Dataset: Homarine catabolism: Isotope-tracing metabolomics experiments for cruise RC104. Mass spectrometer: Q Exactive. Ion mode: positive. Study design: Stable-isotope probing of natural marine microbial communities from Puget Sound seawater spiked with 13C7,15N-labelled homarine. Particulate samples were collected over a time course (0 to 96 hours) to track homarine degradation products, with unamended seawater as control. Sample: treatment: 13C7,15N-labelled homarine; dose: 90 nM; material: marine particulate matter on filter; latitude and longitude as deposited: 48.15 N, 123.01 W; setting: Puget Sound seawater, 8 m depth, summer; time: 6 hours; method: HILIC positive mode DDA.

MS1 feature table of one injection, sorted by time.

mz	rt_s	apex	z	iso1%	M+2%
112.0760	625	9.4e3	-	-	-
154.9802	626	6.6e4	-	-	-
98.0605	626	6.6e4	-	-	-
94.5461	626	5.2e4	-	-	-
716.0253	626	4.1e4	-	-	-
821.0700	626	2.2e4	-	-	-
714.0280	626	2.1e4	-	-	-
743.0948	626	1.9e4	-	-	-
86.0800	626	1.8e4	-	-	-
99.0557	626	1.5e4	-	-	-
127.0503	626	1.1e4	-	-	-
133.0972	626	9.8e3	-	-	-
605.0627	627	5.9e4	-	-	-
497.0598	627	5.6e4	-	-	-
871.0779	627	5.2e4	-	-	-
130.0500	627	3.7e4	-	-	-
164.9599	627	3.5e4	-	-	-
549.0648	627	3.0e4	-	-	-
878.0674	627	1.9e4	-	-	-
712.5671	627	1.6e4	-	-	-
711.5682	627	1.6e4	-	-	-
724.0130	627	1.3e4	-	-	-
343.2955	627	1.2e4	-	-	-
607.0600	629	6.6e4	-	-	-
420.5503	629	3.6e4	-	-	-
720.0191	629	3.1e4	-	-	-
553.5573	629	2.3e4	-	-	-
739.1012	629	2.2e4	-	-	-
713.5658	629	2.2e4	-	-	-
105.0451	629	2.1e4	-	-	-
658.0663	629	2.1e4	-	-	-
174.0106	629	1.8e4	-	-	-
90.0612	629	1.5e4	-	-	-
343.0420	629	1.2e4	-	-	-
97.0846	629	1.0e4	-	-	-
149.0268	629	9.5e3	-	-	-
609.0572	630	4.7e4	-	-	-
88.0642	630	4.5e4	-	-	-
395.0474	630	4.1e4	-	-	-
389.0563	630	3.1e4	-	-	-
417.5549	630	2.7e4	-	-	-
604.0647	630	2.6e4	-	-	-
185.9806	630	2.1e4	-	-	-
392.0514	630	1.8e4	-	-	-
161.1073	630	1.7e4	-	-	-
664.0569	630	1.3e4	-	-	-
104.0373	630	1.2e4	-	-	-
247.1652	630	1.2e4	-	-	-
175.1230	630	1.2e4	-	-	-
472.5551	630	1.2e4	-	-	-
126.0375	630	1.1e4	-	-	-
725.0484	630	8.4e3	-	-	-
94.5461	632	4.7e4	-	-	-
606.0618	632	4.5e4	-	-	-
720.0547	632	3.3e4	-	-	-
232.0438	632	1.9e4	-	-	-
366.5488	632	1.8e4	-	-	-
313.5455	632	1.8e4	-	-	-
421.5490	632	1.7e4	-	-	-
105.0905	632	1.6e4	-	-	-
369.4942	632	1.4e4	-	-	-
213.0938	632	1.2e4	-	-	-
197.9639	632	8.9e3	-	-	-
287.0439	633	6.3e4	-	-	-
344.0413	633	3.0e4	-	-	-
365.5503	633	2.1e4	-	-	-
141.0668	633	1.5e4	-	-	-
202.0999	633	1.3e4	-	-	-
823.0664	633	1.2e4	-	-	-
555.5546	633	1.0e4	-	-	-
290.2689	633	8.7e3	-	-	-
283.0499	634	6.7e4	-	-	-
114.5586	634	5.0e4	-	-	-
501.0538	634	4.9e4	-	-	-
151.0424	634	3.3e4	-	-	-
450.0477	634	3.2e4	-	-	-
205.9864	634	3.0e4	-	-	-
819.0721	634	2.3e4	-	-	-
503.0510	634	2.2e4	-	-	-
310.5499	634	2.0e4	-	-	-
495.0628	634	1.9e4	-	-	-
817.0751	634	1.8e4	-	-	-
716.5606	634	1.4e4	-	-	-
502.0023	634	1.0e4	-	-	-
550.5620	634	9.2e3	-	-	-
390.0543	634	8.9e3	-	-	-
548.0660	634	8.4e3	-	-	-
339.0484	635	5.0e4	-	-	-
723.0522	635	3.9e4	-	-	-
419.5521	635	3.8e4	-	-	-
442.0596	635	3.8e4	-	-	-
608.0590	635	3.5e4	-	-	-
312.5470	635	3.5e4	-	-	-
337.0513	635	2.7e4	-	-	-
97.0289	635	2.6e4	-	-	-
714.5636	635	2.0e4	-	-	-
610.0557	635	1.5e4	-	-	-
165.1468	635	1.1e4	-	-	-
722.0514	635	1.0e4	-	-	-
89.0715	635	6.8e3	-	-	-
